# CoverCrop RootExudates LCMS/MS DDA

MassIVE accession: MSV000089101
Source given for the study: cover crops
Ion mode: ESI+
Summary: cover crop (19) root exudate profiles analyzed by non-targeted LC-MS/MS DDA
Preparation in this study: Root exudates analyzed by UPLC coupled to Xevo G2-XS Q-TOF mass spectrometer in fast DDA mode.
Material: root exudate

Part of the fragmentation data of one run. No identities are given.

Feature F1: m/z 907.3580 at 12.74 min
140.0707;0.02, 147.0608;0.01, 343.0154;0.02, 393.1629;0.02, 429.0927;0.02, 535.1222;0.01, 639.3787;0.02, 847.5098;0.02,
872.4923;0.03, 879.3820;0.04, 892.0833;0.02, 907.3537;1.00

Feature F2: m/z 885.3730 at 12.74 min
73.8830;0.02, 175.1338;0.02, 502.6001;0.03, 608.7686;0.01, 643.4075;0.02, 649.2085;0.01, 650.2023;0.02, 718.3607;0.02,
767.2913;0.10, 768.2858;0.06, 769.5808;0.02, 807.3054;0.03, 808.3293;0.04, 842.2476;0.01, 844.9455;0.03, 885.3713;1.00

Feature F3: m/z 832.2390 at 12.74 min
147.0673;0.06, 221.0837;0.18, 221.0934;0.17, 222.0827;0.03, 248.8718;0.04, 281.0432;0.10, 281.0523;0.28, 282.0439;0.03,
295.0990;0.03, 295.1116;0.06, 341.0258;0.10, 355.0732;1.00, 355.0889;0.20, 356.0689;0.32, 356.0988;0.09, 357.0754;0.05,
369.1207;0.06, 370.1443;0.03, 415.0325;0.13, 429.0812;0.03, 429.0949;0.05, 446.1287;0.04, 503.1156;0.11, 504.1020;0.05,
518.4360;0.03, 577.1327;0.03, 578.0960;0.03, 748.4581;0.03

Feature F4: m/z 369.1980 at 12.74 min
93.0360;1.00, 94.0679;0.33, 109.0284;0.33, 125.0231;0.43, 135.0871;0.25, 135.1180;0.24, 136.0522;0.39, 153.0885;0.25,
165.0869;0.48, 177.9856;0.23, 192.1180;0.24, 193.0807;0.21, 194.1170;0.29, 197.0785;0.25, 207.1015;0.24, 209.1077;0.25,
213.1401;0.82, 220.0733;0.21, 221.1592;0.24, 222.1182;0.26, 248.0679;0.23, 267.1256;0.49, 281.1367;0.23, 281.1675;0.23,
287.1353;0.25, 323.1819;0.51, 327.0389;0.32, 335.1872;0.38

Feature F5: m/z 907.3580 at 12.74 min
331.2802;0.04, 504.0559;0.03, 562.2519;0.03, 684.9675;0.03, 797.0621;0.03, 865.5524;0.03, 866.9332;0.03, 889.5046;0.04,
907.3622;1.00

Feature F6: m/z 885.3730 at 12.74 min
221.0432;0.03, 414.9750;0.02, 468.9398;0.02, 521.0380;0.02, 611.1724;0.02, 645.3131;0.02, 682.8652;0.04, 727.0872;0.02,
767.2882;0.17, 768.2733;0.02, 768.3063;0.02, 804.9333;0.02, 807.2910;0.03, 807.3279;0.12, 808.3118;0.02, 808.3403;0.02,
823.4910;0.02, 830.5076;0.03, 862.5981;0.08, 870.0255;0.03, 877.0207;0.02, 885.3748;1.00

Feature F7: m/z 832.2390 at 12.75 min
148.0681;0.04, 208.0286;0.03, 221.0808;0.18, 221.0933;0.16, 222.0760;0.04, 281.0532;0.44, 283.0537;0.05, 295.0995;0.04,
341.0228;0.06, 342.2783;0.03, 344.2299;0.03, 355.0706;1.00, 356.0692;0.21, 370.1290;0.03, 415.0415;0.06, 415.0543;0.06,
429.0978;0.06, 430.0877;0.07, 489.0596;0.10, 503.1111;0.03, 504.0916;0.03, 527.1982;0.03, 577.1282;0.06, 648.5533;0.03,
677.3224;0.06, 819.5301;0.03, 823.4112;0.03, 832.2405;0.33

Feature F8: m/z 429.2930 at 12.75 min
151.9814;0.57, 172.9986;0.84, 181.0384;0.41, 199.0028;0.43, 207.0933;0.45, 212.9900;1.00, 216.1432;0.43, 231.0548;0.41,
254.0399;0.55, 261.1412;0.84, 273.2820;0.61, 311.2888;0.45, 318.1846;0.48, 343.3328;0.41, 345.1345;0.41, 411.2778;0.77,
411.3194;0.50

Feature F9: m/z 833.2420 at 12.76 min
200.1014;0.19, 208.0262;0.07, 221.0765;0.19, 223.0869;0.16, 239.0204;0.09, 281.0392;0.13, 281.0497;0.11, 281.0722;0.13,
282.0490;0.16, 283.0564;0.10, 296.1010;0.07, 355.0673;1.00, 356.0710;0.88, 357.0696;0.38, 357.0870;0.12, 369.1240;0.07,
429.0927;0.07, 430.1006;0.10, 431.0996;0.08, 445.1167;0.07, 503.1110;0.10, 504.1245;0.08, 505.1072;0.21, 602.1273;0.07,
648.3493;0.13, 776.3816;0.08, 803.1354;0.12, 817.2338;0.11

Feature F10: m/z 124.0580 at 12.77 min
83.0589;1.00, 83.0647;0.68, 84.0602;0.16, 106.0640;0.21, 107.0602;0.55

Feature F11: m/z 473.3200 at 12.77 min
97.0995;0.41, 121.1009;0.45, 148.1213;0.45, 162.0161;0.43, 244.0285;1.00, 268.2597;0.55, 273.0922;0.48, 315.1623;0.89,
326.2919;0.59, 331.1484;0.48, 342.2484;0.89, 357.0809;0.50, 365.9014;0.45, 371.3027;0.68, 390.9659;0.41, 403.2843;0.43,
415.2813;0.45

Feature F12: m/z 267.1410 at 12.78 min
67.0522;0.04, 90.9752;0.07, 95.0739;0.04, 98.9852;1.00, 109.0979;0.06, 131.0841;0.04, 134.0945;0.04, 136.0638;0.04,
137.1008;0.04, 149.0558;0.04, 149.1347;0.05, 155.0848;0.06, 165.0708;0.05, 207.0898;0.05, 208.2101;0.05, 210.0309;0.05,
234.1284;0.06, 239.0850;0.04, 239.1833;0.19, 252.1701;0.10

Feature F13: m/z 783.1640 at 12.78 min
184.0719;0.02, 185.0800;0.07, 193.0813;0.03, 286.8806;0.05, 369.1987;0.03, 379.0696;0.02, 393.2941;0.02, 393.3105;0.02,
413.2679;0.03, 414.2110;0.07, 482.7740;0.04, 508.8724;0.02, 580.8801;0.03, 593.3727;0.03, 657.9955;0.04, 712.3948;0.03,
724.5532;0.04, 757.1296;0.02, 783.1690;1.00

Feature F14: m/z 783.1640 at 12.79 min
64.9755;0.02, 111.1166;0.03, 117.0854;0.02, 184.0742;0.12, 394.2984;0.02, 518.2878;0.02, 599.4869;0.04, 696.7151;0.03,
725.5000;0.02, 738.2720;0.02, 768.4536;0.02, 780.8625;0.03, 783.1727;1.00

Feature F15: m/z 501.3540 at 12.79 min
133.0704;0.26, 135.0794;0.23, 210.9979;0.11, 235.0538;0.11, 247.0905;0.11, 257.1034;0.10, 277.1633;0.21, 295.1721;1.00,
296.1626;0.12, 305.0495;0.09, 359.1787;0.09, 409.0970;0.14, 425.1492;0.09, 425.2366;0.12, 460.2722;0.13, 461.2305;0.14

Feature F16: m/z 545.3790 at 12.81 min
155.0256;1.00, 207.0967;0.71, 207.1384;0.53, 208.1074;0.53, 261.1088;0.61, 287.2169;0.82, 291.2315;0.61, 292.1580;0.53,
307.1962;0.50, 309.1926;0.53, 323.1883;0.47, 331.0951;0.47, 354.3218;1.00, 452.9488;0.47, 460.3068;0.55, 491.0029;0.61,
525.7421;0.47

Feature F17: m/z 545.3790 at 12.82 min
159.0682;0.47, 184.9821;0.34, 193.0813;0.37, 202.8624;0.34, 219.0690;0.37, 235.1281;0.31, 245.0823;0.41, 295.0492;0.34,
295.1820;0.68, 348.7907;0.37, 349.1962;1.00, 390.1659;0.34, 419.9389;0.63, 505.3300;0.34, 527.2857;0.85

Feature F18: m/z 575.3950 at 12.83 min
161.0137;0.62, 239.2363;0.51, 256.9423;0.54, 285.0532;0.46, 371.1559;0.85, 453.2512;1.00, 484.9136;0.67, 552.1725;0.64

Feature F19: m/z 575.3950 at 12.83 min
85.0630;0.42, 86.0572;0.42, 137.1346;0.40, 151.0717;0.42, 167.1726;0.48, 206.1174;0.48, 229.0836;0.40, 274.0654;1.00,
275.2036;0.58, 355.8293;0.44, 358.2305;0.38, 397.4711;0.38, 398.2586;0.38, 407.0690;0.46, 411.1060;0.44, 439.3698;0.48,
455.2101;0.36, 456.3341;0.58, 466.0010;0.98, 497.9682;0.36, 515.1447;0.48, 525.1304;0.76, 535.2452;0.38

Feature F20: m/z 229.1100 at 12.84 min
101.9611;0.07, 104.0567;0.08, 105.0424;0.10, 119.0789;0.06, 119.9177;0.05, 148.0852;1.00, 173.1054;0.05, 214.1007;0.05

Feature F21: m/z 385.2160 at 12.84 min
102.0119;0.32, 118.9718;0.12, 123.0484;0.08, 126.9761;0.05, 133.0631;0.05, 138.0649;0.06, 160.9934;0.53, 161.0015;0.32,
162.0014;0.15, 173.0845;0.08, 174.0200;0.07, 178.0966;0.06, 209.0814;0.06, 213.0143;0.07, 213.1505;0.06, 229.9034;0.05,
251.1561;0.05, 251.1757;0.07, 259.0913;0.06, 273.1181;1.00, 273.1281;0.42, 274.1132;0.06, 295.2233;0.07, 307.1734;0.05,
325.3299;0.13, 332.8211;0.07, 339.1853;0.05

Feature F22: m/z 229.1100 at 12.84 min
84.0896;0.06, 102.9603;0.11, 107.0510;0.06, 133.0631;0.05, 148.0869;1.00, 149.0893;0.25, 174.1188;0.09, 189.0703;0.11,
214.1356;0.05

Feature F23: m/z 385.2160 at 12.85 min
102.0103;0.16, 118.9717;0.13, 124.0460;0.08, 137.0505;0.07, 149.0602;0.13, 157.0391;0.06, 160.9964;1.00, 164.9333;0.22,
166.1037;0.07, 179.0695;0.08, 207.1506;0.07, 215.0887;0.07, 231.1019;0.13, 235.1647;0.09, 240.1744;0.21, 241.1351;0.06,
244.9052;0.06, 261.8726;0.17, 273.1185;0.66, 273.1355;0.44, 274.1054;0.07, 274.1221;0.06, 279.2614;0.14, 319.1868;0.10,
326.1093;0.07, 329.1460;0.13, 367.1490;0.16, 367.2386;0.10

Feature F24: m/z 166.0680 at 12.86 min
77.0321;0.08, 77.0412;0.05, 80.0505;0.06, 83.0590;0.13, 84.0479;0.11, 91.0510;0.07, 98.0500;0.05, 103.0577;0.05,
108.0550;0.07, 120.0856;0.09, 121.0645;0.05, 123.0749;0.05, 124.0870;1.00, 125.0827;0.05, 125.0953;0.05, 133.0734;0.06,
152.1121;0.08

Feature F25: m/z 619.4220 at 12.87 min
184.1070;0.64, 206.0230;0.71, 232.0989;0.68, 333.9853;0.75, 334.2513;1.00, 352.2483;0.64, 365.1370;0.68, 553.8716;0.64,
561.1685;0.89, 561.3376;0.75, 561.4473;0.64, 562.3785;0.64

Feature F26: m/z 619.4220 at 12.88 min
162.1047;0.43, 268.9222;1.00, 298.2677;0.41, 301.0783;0.41, 352.2323;0.41, 387.1389;0.84, 450.3074;0.41, 451.2607;0.37,
502.0033;0.37, 505.0852;0.61, 537.7059;0.41, 538.9501;0.37, 573.3485;0.37

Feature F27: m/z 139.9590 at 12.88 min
58.9319;0.03, 65.0360;0.03, 69.0351;0.06, 80.9726;0.39, 80.9827;0.06, 98.0630;0.04, 98.9604;0.03, 98.9870;0.11,
98.9920;0.03, 100.0764;1.00, 114.0471;0.05

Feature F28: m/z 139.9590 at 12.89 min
57.9339;0.09, 58.0286;0.06, 69.0379;0.14, 80.9753;0.45, 81.9760;0.06, 96.0780;0.05, 96.0825;0.06, 98.0577;0.06,
98.9604;0.33, 98.9671;0.12, 98.9855;0.14, 100.0775;1.00

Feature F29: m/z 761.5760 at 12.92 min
345.0636;0.28, 427.1757;1.00, 441.8972;0.27, 453.2568;0.35, 482.7709;0.44, 491.3264;0.27, 538.1459;0.38, 558.2684;0.25,
582.1345;0.45, 594.3015;0.86, 595.9308;0.38, 670.4404;0.27, 691.5067;0.59, 705.4249;0.31, 709.0041;0.25, 716.4977;0.54,
720.9595;0.31, 721.5494;0.25

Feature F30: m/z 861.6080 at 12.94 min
173.1126;0.03, 242.9417;0.08, 337.1631;0.04, 516.5427;0.06, 575.2896;0.04, 643.8242;0.08, 693.4514;0.06, 709.4744;0.04,
785.9146;0.03, 787.5804;0.04, 787.6879;0.04, 788.5558;0.14, 788.5803;0.12, 789.5701;0.04, 799.4894;0.04, 857.0637;0.04,
861.5975;1.00

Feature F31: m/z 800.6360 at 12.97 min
278.1613;0.03, 383.1360;0.05, 390.1828;0.04, 437.3086;0.03, 571.9091;0.04, 613.4954;0.04, 641.4518;0.11, 670.7234;0.07,
699.4995;0.15, 710.5011;0.04, 714.4811;0.04, 757.0281;0.07, 759.6030;0.05, 769.5315;0.04, 800.6405;1.00

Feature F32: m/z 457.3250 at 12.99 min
165.0359;0.22, 177.1395;0.19, 217.0912;0.22, 255.2473;0.25, 277.1588;1.00, 371.2449;0.22, 374.9751;0.19, 412.3305;0.26,
439.3534;0.19

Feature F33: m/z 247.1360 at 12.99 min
57.0673;0.02, 66.0363;0.05, 83.0591;0.06, 91.0516;0.02, 107.0620;0.10, 109.0986;0.03, 124.0867;1.00, 125.0838;0.03,
125.0941;0.03, 141.0141;0.02, 148.0889;0.15, 149.0956;0.06, 183.0795;0.02, 189.1117;0.02, 191.0011;0.04, 201.0531;0.06,
205.1086;0.02, 207.0363;0.03, 215.1665;0.03, 230.1331;0.02, 233.0872;0.03

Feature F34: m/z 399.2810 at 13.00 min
121.0649;0.90, 150.0611;0.78, 150.0992;0.66, 167.0346;0.44, 192.0993;0.51, 212.1403;0.46, 213.0546;0.49, 257.2269;0.61,
279.1221;0.44, 291.1838;0.63, 299.1640;1.00, 311.2537;0.49, 315.1567;0.44, 352.1960;0.85, 381.2944;0.56, 382.2194;0.49,
383.2281;0.71

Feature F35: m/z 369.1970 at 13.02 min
80.0300;0.41, 93.0237;0.29, 98.9153;0.24, 123.0400;0.21, 136.0526;0.25, 137.0597;0.48, 137.0656;0.35, 163.1110;0.46,
166.0945;0.21, 171.0163;0.26, 179.0617;0.25, 179.1054;0.44, 184.0977;0.28, 193.1195;0.46, 211.0836;0.22, 220.1491;0.25,
235.1312;0.27, 260.0962;0.29, 265.1133;0.25, 267.1217;0.38, 324.3253;0.31, 327.9785;1.00, 328.1245;0.22, 329.2002;0.22,
352.2725;0.22, 369.1947;0.21

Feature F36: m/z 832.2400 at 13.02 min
147.0690;0.06, 148.0810;0.02, 207.0338;0.02, 221.0896;0.26, 222.0813;0.06, 281.0526;0.32, 281.0788;0.04, 282.0505;0.07,
295.1047;0.09, 296.1051;0.03, 348.6885;0.03, 355.0709;1.00, 356.0701;0.08, 356.0849;0.07, 371.1276;0.03, 415.0340;0.07,
429.0857;0.10, 429.1052;0.02, 430.1054;0.03, 459.7820;0.03, 503.0900;0.02, 503.1275;0.02, 504.1143;0.04, 579.1505;0.03,
759.6262;0.03, 800.1799;0.04, 809.9974;0.02, 832.2301;0.15

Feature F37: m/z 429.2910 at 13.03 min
165.9107;0.28, 171.0331;0.72, 178.1059;1.00, 181.0338;0.27, 200.8600;0.32, 228.7532;0.28, 245.0705;0.27, 256.0737;0.25,
257.2284;0.61, 305.1742;0.31, 312.0826;0.31, 314.0678;0.25, 326.9692;0.27, 370.2530;0.30, 417.8995;0.28

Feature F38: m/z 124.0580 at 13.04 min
66.0328;0.09, 77.0351;0.08, 80.0480;0.09, 80.0575;0.11, 81.0579;0.09, 83.0615;1.00, 83.0673;0.36, 93.0575;0.09,
94.0684;0.08, 107.0587;0.11, 107.0690;0.10

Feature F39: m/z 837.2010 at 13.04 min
147.0637;0.11, 222.0958;0.17, 229.9995;0.09, 297.1082;0.16, 344.0097;0.09, 357.0697;0.11, 358.0775;0.24, 359.0610;0.12,
416.0341;0.10, 431.0912;0.09, 489.1201;0.09, 505.0976;0.08, 507.1001;0.14, 536.4033;0.10, 537.4057;0.16, 651.2452;0.12,
754.9288;0.11, 796.9991;0.12, 824.5310;0.09, 829.0856;0.08, 830.0186;0.10, 837.1979;1.00

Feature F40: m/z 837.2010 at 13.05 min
74.0936;0.05, 293.0183;0.05, 307.0508;0.07, 341.2884;0.07, 358.0708;0.13, 377.2800;0.16, 432.1033;0.06, 505.1094;0.13,
536.3849;0.05, 654.8853;0.06, 663.4385;0.11, 713.1127;0.07, 754.9349;0.05, 792.6497;0.11, 819.6887;0.05, 837.2013;1.00

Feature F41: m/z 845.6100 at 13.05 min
250.9330;0.02, 373.2113;0.01, 428.2964;0.02, 459.3499;0.01, 548.1179;0.02, 635.4379;0.02, 655.9329;0.02, 665.1629;0.01,
666.4319;0.01, 669.4940;0.01, 732.7092;0.03, 760.5029;0.02, 810.7479;0.02, 831.5518;0.01, 845.6127;1.00

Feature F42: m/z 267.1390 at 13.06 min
80.9738;0.05, 98.9855;1.00, 98.9945;0.17, 108.0539;0.05, 135.0438;0.05, 137.0504;0.05, 165.0905;0.05, 179.0873;0.06,
197.0898;0.05, 227.0372;0.05, 237.1420;0.07, 250.9756;0.07, 252.1527;0.12

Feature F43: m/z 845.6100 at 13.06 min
321.2455;0.03, 435.0703;0.04, 438.3916;0.02, 542.3643;0.02, 543.9106;0.02, 549.5078;0.02, 618.0078;0.02, 718.9349;0.02,
740.6190;0.05, 760.4767;0.02, 761.4908;0.02, 787.6484;0.02, 805.9616;0.09, 819.4752;0.03, 845.6157;1.00

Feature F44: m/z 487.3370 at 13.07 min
128.9811;0.49, 139.1197;0.93, 164.0756;0.44, 268.0596;0.51, 281.1736;0.59, 286.8838;0.61, 364.1661;0.49, 446.3842;0.66,
448.1562;1.00, 457.3163;0.44, 469.2562;0.44

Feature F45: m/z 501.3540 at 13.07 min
175.1121;0.24, 209.0444;0.26, 236.0931;0.27, 237.1149;0.22, 269.0689;0.22, 284.1620;0.24, 295.1709;1.00, 296.1742;0.29,
297.0186;0.23, 297.1731;0.24, 302.8097;0.39, 366.1145;0.27, 443.2830;0.26, 474.2428;0.24

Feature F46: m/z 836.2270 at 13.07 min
167.9960;0.22, 221.0831;0.10, 223.0761;0.19, 223.0933;0.33, 268.9951;0.10, 271.1279;0.10, 282.0665;0.15, 283.0461;0.20,
343.0172;0.11, 353.0493;0.11, 356.0648;0.31, 356.0777;1.00, 357.0640;0.37, 357.0744;0.11, 359.0547;0.17, 359.0750;0.12,
430.0985;0.25, 486.8735;0.10, 536.4296;0.21, 581.1093;0.22, 581.4467;0.13, 659.3912;0.11, 708.4753;0.13, 735.5009;0.13,
790.1364;0.13, 819.2328;0.11, 822.5022;0.10

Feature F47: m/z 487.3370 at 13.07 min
105.0697;0.12, 133.0706;0.35, 207.1067;0.20, 245.0784;0.12, 311.2543;0.10, 346.2129;0.13, 357.1292;0.18, 487.3305;1.00

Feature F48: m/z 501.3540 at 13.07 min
133.0587;0.10, 135.0828;0.24, 138.0293;0.13, 157.0837;0.10, 159.0359;0.09, 169.1231;0.12, 171.0147;0.14, 183.0556;0.11,
191.1394;0.17, 206.0879;0.09, 225.0488;0.10, 276.0980;0.10, 277.1623;0.36, 295.1793;1.00, 309.1248;0.10, 321.1207;0.11,
336.2029;0.12, 355.0827;0.09, 440.9868;0.10, 462.1829;0.14

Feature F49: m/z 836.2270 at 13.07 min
140.0689;0.14, 150.0666;0.14, 186.1196;0.16, 221.0912;0.33, 243.7430;0.14, 270.9865;0.16, 282.0385;0.17, 284.0653;0.21,
355.0638;0.21, 355.0774;0.16, 356.0796;0.69, 357.0697;0.75, 358.0709;1.00, 359.0493;0.14, 359.0659;0.40, 417.0364;0.14,
420.0360;0.28, 423.2107;0.14, 430.0829;0.15, 485.4435;0.14, 507.0890;0.16, 533.4402;0.20, 569.2159;0.16, 570.3907;0.18,
574.0344;0.14, 689.9210;0.17, 773.4152;0.15, 796.5948;0.18

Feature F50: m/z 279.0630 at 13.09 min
173.0507;0.03, 201.0465;1.00, 202.0538;0.10

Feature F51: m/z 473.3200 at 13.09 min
122.9464;0.22, 137.0912;0.38, 217.0335;0.37, 291.0615;0.17, 291.1115;0.16, 362.1934;1.00, 403.2903;0.21, 405.3113;0.18,
433.2774;0.17
